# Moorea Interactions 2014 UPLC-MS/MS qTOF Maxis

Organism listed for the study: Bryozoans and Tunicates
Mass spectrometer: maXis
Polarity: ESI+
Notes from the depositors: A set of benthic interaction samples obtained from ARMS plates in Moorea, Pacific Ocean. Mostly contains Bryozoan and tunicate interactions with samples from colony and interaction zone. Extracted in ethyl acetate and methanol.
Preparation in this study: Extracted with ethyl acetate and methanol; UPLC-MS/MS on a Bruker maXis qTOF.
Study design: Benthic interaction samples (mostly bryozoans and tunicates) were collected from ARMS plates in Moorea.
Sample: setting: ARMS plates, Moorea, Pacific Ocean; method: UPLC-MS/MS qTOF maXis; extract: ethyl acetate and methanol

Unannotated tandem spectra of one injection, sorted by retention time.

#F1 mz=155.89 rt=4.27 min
# Mass,Intensity
48.04,637
55.81,450
97.80,527
106.79,560
110.87,472
115.78,494
116.75,483
120.75,593
122.75,527
129.81,461
129.86,461
133.77,999
134.73,538
134.77,603
138.77,637
140.73,505
142.77,626
155.74,472

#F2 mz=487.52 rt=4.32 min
# Mass,Intensity
135.54,154
140.74,148
220.58,154
221.78,129
284.61,129
330.47,132
332.34,178
346.31,143
350.80,129
368.30,213
373.76,135
391.24,162
413.62,135
414.53,129
428.17,221
453.16,132
469.55,137
487.52,999

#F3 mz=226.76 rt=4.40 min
# Mass,Intensity
73.62,456
104.79,999
106.51,359
110.91,377
116.78,473
121.76,430
122.12,412
122.77,403
124.77,385
138.74,482
140.77,473
146.16,552
174.71,412
176.70,403
182.65,368
184.67,990
192.64,438
195.76,368

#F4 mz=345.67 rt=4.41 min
# Mass,Intensity
144.41,192
153.81,236
209.28,176
229.73,176
229.77,999
230.78,184
252.24,204
252.54,212
264.65,228
268.49,168
270.21,180
278.49,224
285.74,272
313.69,172
323.95,196
326.58,180
345.67,344
345.78,276

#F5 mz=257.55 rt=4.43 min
# Mass,Intensity
101.79,323
132.79,315
159.05,346
180.64,436
182.64,300
198.60,999
198.74,420
200.61,676
203.42,563
208.60,368
216.14,368
221.94,293
234.57,376
235.58,451
236.57,668
237.57,330
252.55,346
254.54,300

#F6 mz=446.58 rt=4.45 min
# Mass,Intensity
64.22,282
118.89,244
190.48,190
261.71,244
263.50,239
271.17,299
320.38,244
323.35,223
336.72,174
346.36,185
347.29,212
350.82,255
357.87,282
363.28,195
375.21,223
389.23,206
418.20,195
446.58,999

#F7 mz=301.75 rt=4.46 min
# Mass,Intensity
112.88,250
196.78,313
211.27,244
212.58,266
213.58,244
214.68,340
221.78,292
225.25,298
244.75,330
248.54,425
265.47,335
270.48,250
272.45,266
280.48,276
285.83,260
291.67,250
299.38,330
301.82,999

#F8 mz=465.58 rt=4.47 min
# Mass,Intensity
62.91,139
97.15,155
157.83,393
170.85,181
208.80,162
226.78,318
236.80,171
240.81,279
291.52,142
294.77,203
303.71,149
314.90,169
318.73,457
319.74,144
336.72,850
337.71,343
411.63,999
412.62,158

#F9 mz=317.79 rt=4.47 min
# Mass,Intensity
101.93,304
112.82,298
117.90,291
133.89,384
174.71,331
198.28,337
200.73,298
201.40,324
201.59,351
204.81,423
230.64,265
232.56,278
246.61,291
255.85,999
269.49,337
270.49,337
275.48,357
278.47,318

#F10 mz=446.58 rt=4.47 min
# Mass,Intensity
135.86,275
199.77,258
254.81,235
261.73,356
262.99,252
292.43,293
297.43,252
304.38,310
310.90,247
335.29,241
335.38,247
336.58,252
347.41,373
367.32,327
370.29,258
377.77,258
378.60,252
446.58,999

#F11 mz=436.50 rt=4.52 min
# Mass,Intensity
158.69,200
222.22,192
270.53,236
273.90,212
303.64,288
310.39,180
320.38,176
321.66,244
322.38,204
329.87,180
331.36,172
334.61,184
340.80,224
350.33,220
358.29,240
363.27,228
436.49,999
436.72,224

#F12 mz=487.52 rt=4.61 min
# Mass,Intensity
127.62,129
256.78,126
309.44,131
316.70,129
330.38,145
355.25,116
371.29,137
398.75,118
406.26,145
411.20,118
412.61,329
419.66,126
428.17,126
429.10,134
446.14,202
455.66,121
469.54,250
487.52,999

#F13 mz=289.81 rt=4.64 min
# Mass,Intensity
101.93,516
104.91,458
121.89,303
149.34,354
181.82,342
183.91,716
184.31,290
185.61,329
187.64,297
195.60,277
198.60,348
213.08,277
227.75,374
227.87,658
241.86,999
268.48,290
287.83,284
289.81,509

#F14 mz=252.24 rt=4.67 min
# Mass,Intensity
95.84,462
122.51,415
123.80,462
132.32,452
133.32,613
154.74,424
198.58,405
212.29,603
216.59,405
218.59,452
221.56,434
229.78,556
230.28,386
230.56,509
232.56,999
234.57,669
235.57,744
236.58,471

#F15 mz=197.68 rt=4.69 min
# Mass,Intensity
78.01,369
87.14,486
87.63,423
101.79,423
120.76,612
121.75,423
122.75,558
125.95,369
140.74,999
150.72,414
156.71,810
157.71,459
158.72,423
165.68,513
168.69,477
174.70,963
175.69,702
176.70,919

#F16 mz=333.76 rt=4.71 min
# Mass,Intensity
101.93,133
131.89,392
138.13,122
193.66,130
205.50,122
209.89,219
210.02,145
221.69,135
222.54,120
227.87,415
230.57,171
253.19,161
271.82,999
272.82,204
294.45,206
297.43,150
297.80,125
333.76,308

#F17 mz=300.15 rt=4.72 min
# Mass,Intensity
105.92,471
109.96,528
113.78,414
182.65,487
203.30,398
205.61,503
209.26,715
212.72,479
225.26,439
234.25,861
234.76,414
235.51,390
237.26,512
243.24,999
252.23,715
258.86,455
263.72,536
272.81,422

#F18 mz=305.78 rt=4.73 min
# Mass,Intensity
93.94,157
108.93,188
123.89,150
131.89,455
151.77,154
156.77,157
161.86,150
167.87,154
204.27,157
204.55,150
213.87,999
214.88,171
228.54,202
230.57,154
240.53,171
255.85,154
257.83,445
305.77,175

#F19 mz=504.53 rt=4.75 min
# Mass,Intensity
160.57,118
188.71,110
236.89,124
300.67,116
304.48,152
315.87,142
324.61,108
331.53,110
336.68,129
349.57,113
398.50,134
417.16,121
419.68,147
432.35,110
459.56,134
464.14,113
485.48,118
504.53,999

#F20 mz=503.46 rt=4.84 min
# Mass,Intensity
117.90,107
137.85,139
154.83,112
289.16,107
291.95,137
298.16,120
338.76,125
354.26,132
357.11,137
371.54,130
402.19,107
414.18,112
417.91,110
455.09,117
485.47,271
487.49,112
503.46,999
503.52,203

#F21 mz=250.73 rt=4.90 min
# Mass,Intensity
84.90,366
106.92,317
120.84,366
138.74,341
148.82,439
154.35,317
154.79,366
158.83,398
188.82,357
190.70,366
198.56,300
198.61,763
200.63,390
203.59,366
216.60,300
224.08,479
227.77,341
234.57,999

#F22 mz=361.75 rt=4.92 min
# Mass,Intensity
65.03,418
96.54,509
96.94,354
117.90,400
145.88,363
158.08,427
219.75,354
226.70,390
243.48,463
255.85,627
272.46,518
288.43,400
289.15,490
299.81,999
301.13,363
301.92,445
303.49,345
361.66,390

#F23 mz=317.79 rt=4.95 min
# Mass,Intensity
47.92,176
110.80,122
160.75,191
173.38,131
214.86,131
217.15,143
218.73,122
230.56,125
255.86,999
256.85,265
257.86,146
261.00,128
265.73,134
269.85,170
270.86,152
273.84,134
306.41,161
317.79,224

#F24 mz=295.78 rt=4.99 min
# Mass,Intensity
101.79,955
112.82,422
120.72,633
122.88,378
144.67,533
158.68,389
176.66,389
178.70,355
215.66,444
217.76,677
218.75,455
232.73,389
239.55,422
246.62,521
252.72,455
269.49,488
276.42,422
278.46,999

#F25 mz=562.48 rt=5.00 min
# Mass,Intensity
124.81,172
171.84,184
266.67,145
295.44,157
295.69,157
303.34,149
387.26,165
417.23,165
420.22,180
426.16,214
438.31,172
450.16,149
467.08,191
513.25,149
516.96,168
545.45,157
562.41,153
562.49,999

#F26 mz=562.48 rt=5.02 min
# Mass,Intensity
47.38,90
94.55,86
103.94,84
137.08,105
183.78,460
285.13,114
329.82,97
370.25,107
380.34,84
411.55,103
451.12,109
458.09,99
458.62,129
481.84,103
489.74,88
537.18,110
559.44,101
562.48,999

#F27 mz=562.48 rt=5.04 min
# Mass,Intensity
103.94,81
183.78,98
279.28,64
308.72,64
312.48,67
312.77,64
334.60,65
366.28,64
402.21,67
414.16,68
448.17,68
504.98,67
527.98,70
536.46,75
545.43,84
562.48,999
562.61,65
562.86,65

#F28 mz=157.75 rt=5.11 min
# Mass,Intensity
60.98,252
63.81,55
81.24,439
104.83,450
106.79,582
113.78,351
116.75,296
124.77,494
133.77,999
134.26,472
135.81,340
138.73,286
140.73,362
142.76,494
142.84,505
152.70,417

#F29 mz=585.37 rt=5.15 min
# Mass,Intensity
103.94,237
176.75,276
183.78,232
366.32,342
382.23,304
399.68,281
414.19,287
436.28,281
436.49,513
437.50,243
441.09,248
484.01,232
489.02,237
525.97,353
526.41,999
527.39,254
529.98,226
569.93,248

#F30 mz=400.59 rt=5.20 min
# Mass,Intensity
99.95,999
104.87,304
104.90,298
107.29,265
131.90,298
157.29,344
181.60,304
190.85,265
196.78,318
218.61,337
282.91,331
284.39,271
300.45,357
326.52,265
333.69,304
337.79,509
369.73,304
398.68,271

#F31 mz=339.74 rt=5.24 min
# Mass,Intensity
105.90,230
133.59,252
163.70,291
178.65,230
180.73,252
181.73,230
194.66,296
208.68,230
215.08,368
225.55,236
239.85,230
279.46,296
289.95,241
296.63,230
301.92,252
308.41,296
313.52,285
339.74,999

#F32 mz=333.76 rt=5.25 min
# Mass,Intensity
57.46,163
105.92,139
118.45,163
161.86,210
176.81,166
182.58,125
183.76,125
206.56,125
216.54,125
227.79,142
241.86,999
242.86,125
278.61,142
285.82,553
291.44,136
294.45,229
315.78,207
333.75,250

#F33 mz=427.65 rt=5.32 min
# Mass,Intensity
96.84,109
128.75,127
168.83,107
208.75,130
211.37,107
245.96,137
270.75,132
271.15,132
277.53,112
294.41,107
299.15,170
313.37,109
324.89,104
346.35,114
361.80,127
362.52,130
413.80,112
427.65,999

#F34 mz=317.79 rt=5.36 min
# Mass,Intensity
66.35,304
102.93,370
105.92,596
129.31,370
176.71,364
208.75,331
210.58,331
225.90,331
227.21,337
231.06,331
239.55,344
255.45,357
255.86,999
256.86,337
260.48,331
269.85,854
270.00,311
291.42,331

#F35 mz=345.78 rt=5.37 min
# Mass,Intensity
65.56,224
88.49,189
96.99,260
126.18,220
137.54,207
141.55,189
143.63,229
172.65,251
182.56,211
186.80,194
222.54,229
228.83,189
246.74,242
251.52,238
283.84,999
320.88,238
324.34,194
345.77,282

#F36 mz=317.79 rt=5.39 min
# Mass,Intensity
79.76,456
98.82,359
104.91,394
117.90,359
122.88,324
160.68,412
199.63,359
205.78,403
224.59,324
228.76,403
255.86,911
256.86,403
269.49,438
269.85,999
270.85,386
297.83,500
315.81,648
317.79,447

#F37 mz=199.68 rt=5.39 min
# Mass,Intensity
48.46,322
54.00,355
63.57,335
97.83,349
116.79,369
117.74,322
125.80,376
125.84,309
136.83,315
140.73,818
152.72,329
156.72,999
173.19,369
174.70,898
176.70,671
178.69,335
194.45,349
194.61,369

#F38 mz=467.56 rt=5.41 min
# Mass,Intensity
54.55,186
103.94,344
105.91,194
106.92,178
124.80,166
125.82,210
134.87,166
136.85,182
183.78,999
220.72,182
284.65,230
293.85,198
324.36,162
327.38,186
336.73,190
341.33,186
445.21,251
464.61,166

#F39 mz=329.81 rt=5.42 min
# Mass,Intensity
118.89,199
154.76,199
155.84,218
166.85,291
181.69,337
186.60,278
209.62,278
210.78,119
215.54,284
217.80,152
228.63,271
241.53,212
243.02,185
263.47,179
308.42,344
311.82,165
312.83,179
329.81,999

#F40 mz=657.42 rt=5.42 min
# Mass,Intensity
199.69,251
208.95,314
215.68,232
243.88,999
244.88,245
282.69,270
388.20,214
436.49,232
436.50,207
436.52,239
437.48,214
455.22,232
485.22,214
525.22,214
526.97,239
552.90,264
556.28,258
627.34,232

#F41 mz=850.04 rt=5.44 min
# Mass,Intensity
251.63,132
313.72,179
392.12,170
417.60,179
436.50,999
437.50,542
437.61,193
452.44,236
621.80,174
643.82,231
655.19,278
695.80,198
721.49,137
743.20,259
761.40,212
772.63,189
847.16,179
848.05,155

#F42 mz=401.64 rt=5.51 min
# Mass,Intensity
94.02,457
132.86,286
157.86,311
173.80,658
197.90,292
229.77,999
230.78,548
245.74,299
267.70,299
269.85,268
276.76,323
285.75,932
307.85,323
308.42,317
322.71,280
337.80,384
338.81,305
340.34,353

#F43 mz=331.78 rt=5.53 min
# Mass,Intensity
91.88,228
101.93,228
105.92,305
145.55,261
146.78,294
147.30,255
160.69,311
175.76,266
195.98,239
245.48,289
252.51,261
269.85,999
291.92,289
311.83,255
322.43,228
329.76,255
329.81,289
331.79,594

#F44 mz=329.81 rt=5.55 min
# Mass,Intensity
67.69,390
69.99,438
101.93,409
105.92,438
122.92,476
128.78,400
132.88,485
160.84,409
197.30,466
212.53,400
215.53,419
233.06,504
236.04,390
245.49,571
260.50,409
268.49,428
311.83,790
329.81,999

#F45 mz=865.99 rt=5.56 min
# Mass,Intensity
213.87,110
238.03,121
281.96,104
350.06,107
363.44,148
375.26,126
390.37,123
403.99,107
436.51,291
437.49,132
450.73,102
452.44,999
452.49,137
453.44,354
486.82,107
654.67,96
691.82,126
846.13,143

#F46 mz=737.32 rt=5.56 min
# Mass,Intensity
147.85,139
204.02,143
253.92,162
322.65,154
436.37,139
436.49,999
437.50,324
438.50,212
490.07,181
539.42,224
548.44,135
569.98,197
572.46,185
585.55,181
608.37,166
625.78,139
663.77,135
737.32,139

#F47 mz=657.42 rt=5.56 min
# Mass,Intensity
153.94,281
156.88,353
183.78,287
196.54,242
215.97,274
216.37,268
232.80,242
243.87,999
332.33,313
337.94,248
391.18,327
430.52,268
436.50,725
458.11,242
491.53,353
520.96,261
521.31,261
542.87,313

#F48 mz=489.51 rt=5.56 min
# Mass,Intensity
103.94,553
124.94,553
183.79,999
184.78,553
197.83,478
260.12,595
310.77,457
322.38,648
332.67,457
333.41,531
351.30,468
376.79,478
399.26,606
410.18,531
428.17,659
429.16,744
430.54,659
486.54,914

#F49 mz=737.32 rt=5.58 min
# Mass,Intensity
127.88,222
202.25,171
348.74,162
385.16,180
436.50,999
437.50,481
437.56,190
438.49,166
456.92,264
478.03,166
601.91,204
619.78,204
621.76,166
626.74,213
630.77,199
633.19,190
662.90,180
697.34,166

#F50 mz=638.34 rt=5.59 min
# Mass,Intensity
103.94,272
323.77,218
365.89,285
428.86,327
436.50,999
437.50,291
438.51,212
449.10,224
453.43,279
460.09,224
471.80,224
484.03,242
491.25,242
524.22,248
577.89,266
579.21,194
616.45,212
636.25,194

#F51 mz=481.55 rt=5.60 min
# Mass,Intensity
46.20,211
87.01,254
97.25,217
103.95,264
116.89,291
118.90,270
125.84,217
138.79,206
156.87,217
183.78,999
192.73,222
195.76,196
248.52,227
264.54,196
302.41,222
463.57,201
478.64,196
481.55,312

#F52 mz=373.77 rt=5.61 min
# Mass,Intensity
119.32,479
124.79,489
148.66,479
198.64,437
201.13,406
240.49,510
251.55,562
256.73,448
290.43,479
298.93,458
299.81,656
302.44,687
318.37,531
323.36,489
354.32,500
354.77,427
355.80,448
373.76,999

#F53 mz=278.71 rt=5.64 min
# Mass,Intensity
60.99,571
61.25,540
90.91,469
104.10,509
118.48,479
122.85,540
138.31,479
138.36,489
183.78,927
193.77,459
212.59,999
214.58,448
234.58,469
235.57,591
236.58,530
254.55,500
255.55,530
260.51,509

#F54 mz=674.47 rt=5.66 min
# Mass,Intensity
63.48,491
109.93,372
118.89,423
164.77,398
255.15,364
282.47,423
302.67,356
366.27,415
436.50,999
437.50,356
438.50,466
471.95,415
489.03,372
500.31,364
516.25,372
519.70,432
577.61,423
583.86,406

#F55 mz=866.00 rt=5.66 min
# Mass,Intensity
244.04,147
294.50,121
303.68,127
400.53,173
413.75,127
432.78,147
436.50,140
439.48,166
452.44,999
453.45,438
453.54,118
454.45,199
455.44,111
683.30,134
718.16,127
721.02,176
732.97,140
786.09,111

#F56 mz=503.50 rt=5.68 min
# Mass,Intensity
103.94,547
177.78,372
199.87,365
234.56,430
275.69,350
304.97,408
314.34,328
322.34,299
348.74,379
375.42,299
377.45,299
379.36,481
388.93,306
408.39,343
436.50,452
444.52,999
445.55,306
454.43,387

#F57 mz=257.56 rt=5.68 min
# Mass,Intensity
62.31,657
112.60,571
134.86,457
135.88,638
140.32,514
155.80,485
158.75,904
159.79,609
165.64,428
193.15,523
198.61,447
209.62,609
210.62,438
218.66,523
226.70,457
234.57,485
239.90,457
257.87,999

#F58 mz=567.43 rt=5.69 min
# Mass,Intensity
124.80,232
158.91,232
160.75,311
183.78,999
261.70,238
296.77,245
325.58,251
326.64,298
327.73,377
341.82,271
346.71,238
408.20,245
426.57,291
428.16,265
451.33,370
471.05,284
549.39,238
564.21,258

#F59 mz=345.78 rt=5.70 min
# Mass,Intensity
101.93,81
117.90,94
122.92,65
131.89,86
139.58,76
149.87,85
175.41,71
176.40,69
230.60,85
234.75,75
257.08,68
283.84,999
284.84,223
293.79,91
297.84,75
327.79,124
343.33,69
345.78,304

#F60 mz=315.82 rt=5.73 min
# Mass,Intensity
61.57,207
100.14,164
104.87,189
106.92,182
115.89,203
118.90,185
126.79,207
140.81,185
146.84,196
149.41,196
157.28,221
240.51,210
257.26,221
269.85,999
290.51,171
294.43,175
297.84,185
315.81,585
